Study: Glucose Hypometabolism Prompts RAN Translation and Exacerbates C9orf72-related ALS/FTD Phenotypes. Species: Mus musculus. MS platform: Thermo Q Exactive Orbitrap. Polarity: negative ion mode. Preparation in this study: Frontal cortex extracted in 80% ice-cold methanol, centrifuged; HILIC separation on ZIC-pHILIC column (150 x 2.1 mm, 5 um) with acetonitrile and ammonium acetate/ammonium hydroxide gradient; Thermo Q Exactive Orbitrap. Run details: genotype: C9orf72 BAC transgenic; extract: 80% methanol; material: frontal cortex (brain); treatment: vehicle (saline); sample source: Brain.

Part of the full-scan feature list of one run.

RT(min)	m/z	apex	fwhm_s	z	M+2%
7.16	192.911	1.9e4	62	-	-
7.18	212.090	4.3e4	12	-	-
7.18	413.057	2.2e4	14	-	-
7.18	322.114	2.0e4	9	-	-
7.18	190.008	1.6e4	41	-	-
7.22	147.066	3.3e4	16	-	-
7.22	201.088	2.7e4	12	-	-
7.22	321.046	2.5e4	16	-	-
7.22	113.061	2.4e4	270	-	-
7.22	270.946	1.6e4	44	-	-
7.22	128.074	1.6e4	36	-	-
7.24	149.045	1.6e5	22	-	-
7.24	209.066	8.4e4	19	-	-
7.24	227.015	2.0e4	57	-	-
7.24	351.104	1.9e4	9	-	-
7.24	148.040	1.8e4	133	-	-
7.24	110.958	1.6e4	5	-	-
7.24	131.023	1.5e4	43	-	-
7.26	189.004	1.9e5	48	-	-
7.26	85.029	1.7e5	67	-	-
7.26	352.088	8.7e4	12	1	-
7.26	334.078	7.4e4	10	-	-
7.26	381.031	5.9e4	47	-	-
7.26	161.009	5.5e4	49	-	-
7.26	125.900	3.2e4	20	-	-
7.26	118.014	3.0e4	43	-	-
7.26	172.025	2.3e4	89	-	-
7.26	290.945	2.2e4	17	-	-
7.26	203.104	1.6e4	9	-	-
7.29	242.064	8.7e4	10	-	-
7.29	304.067	3.4e4	9	-	-
7.29	100.012	2.6e4	54	-	-
7.29	381.078	2.2e4	20	-	-
7.31	365.036	2.0e5	31	1	-
7.31	250.057	5.4e4	38	-	-
7.31	272.944	2.0e4	44	-	-
7.31	728.152	2.0e4	12	-	-
7.31	196.061	1.7e4	26	-	-
7.31	349.059	1.6e4	9	-	-
7.33	383.046	1.6e5	42	1	-
7.33	364.052	1.2e5	27	1	-
7.33	174.012	1.1e5	51	-	-
7.33	181.072	6.2e4	13	-	-
7.33	255.012	3.6e4	27	-	-
7.33	121.050	3.0e4	13	-	-
7.33	96.987	2.1e4	165	-	-
7.33	138.031	1.9e4	37	-	-
7.35	382.062	4.3e4	29	-	-
7.35	251.041	4.1e4	42	-	-
7.35	175.025	3.8e4	33	-	-
7.35	169.062	3.8e4	22	-	-
7.37	148.007	4.4e4	16	-	-
7.37	204.970	2.8e4	52	-	-
7.37	140.973	1.7e4	115	-	-
7.40	240.969	3.9e4	166	-	-
7.40	292.031	2.1e4	43	-	-
7.40	175.013	2.1e4	43	-	-
7.40	272.039	2.0e4	37	-	-
7.40	127.997	1.5e4	46	-	-
7.42	340.034	6.5e4	14	-	-
7.42	112.012	3.0e4	48	-	-
7.42	113.991	1.8e4	43	-	-
7.42	216.087	1.6e4	18	-	-
7.44	145.014	1.4e5	51	-	-
7.44	83.014	5.4e4	56	-	-
7.44	190.072	3.9e4	13	-	-
7.44	119.030	3.2e4	24	-	-
7.44	337.015	2.9e4	26	-	-
7.44	256.996	2.5e4	39	-	-
7.46	358.045	2.2e5	13	1	-
7.46	130.014	4.1e4	52	-	-
7.46	256.919	3.2e4	14	-	-
7.46	124.007	2.3e4	106	-	-
7.48	84.951	7.9e4	14	-	-
7.48	256.970	6.2e4	13	-	-
7.48	339.983	4.1e4	12	-	-
7.48	149.944	2.5e4	72	-	-
7.48	258.967	2.3e4	9	-	-
7.48	180.030	2.0e4	264	-	-
7.48	219.175	1.7e4	49	-	-
7.48	133.052	1.7e4	26	-	-
7.50	125.900	3.8e4	14	-	-
7.50	110.036	3.3e4	149	-	-
7.50	278.055	2.1e4	9	-	-
7.50	367.088	1.9e4	17	-	-
7.50	167.017	1.6e4	9	-	-
7.53	82.954	2.3e5	13	-	-
7.53	302.099	1.5e5	13	1	-
7.53	220.082	6.3e4	33	-	-
7.53	285.086	6.2e4	17	-	-
7.53	256.059	4.9e4	31	-	-
7.53	280.103	4.3e4	28	-	-
7.53	283.078	4.2e4	16	-	-
7.53	119.031	3.2e4	21	-	-
7.53	141.011	3.1e4	43	-	-
7.53	165.040	2.2e4	39	-	-
7.53	143.054	1.9e4	16	-	-
7.53	304.044	1.8e4	7	-	-
7.53	125.047	1.8e4	30	-	-
7.53	258.056	1.6e4	18	-	-
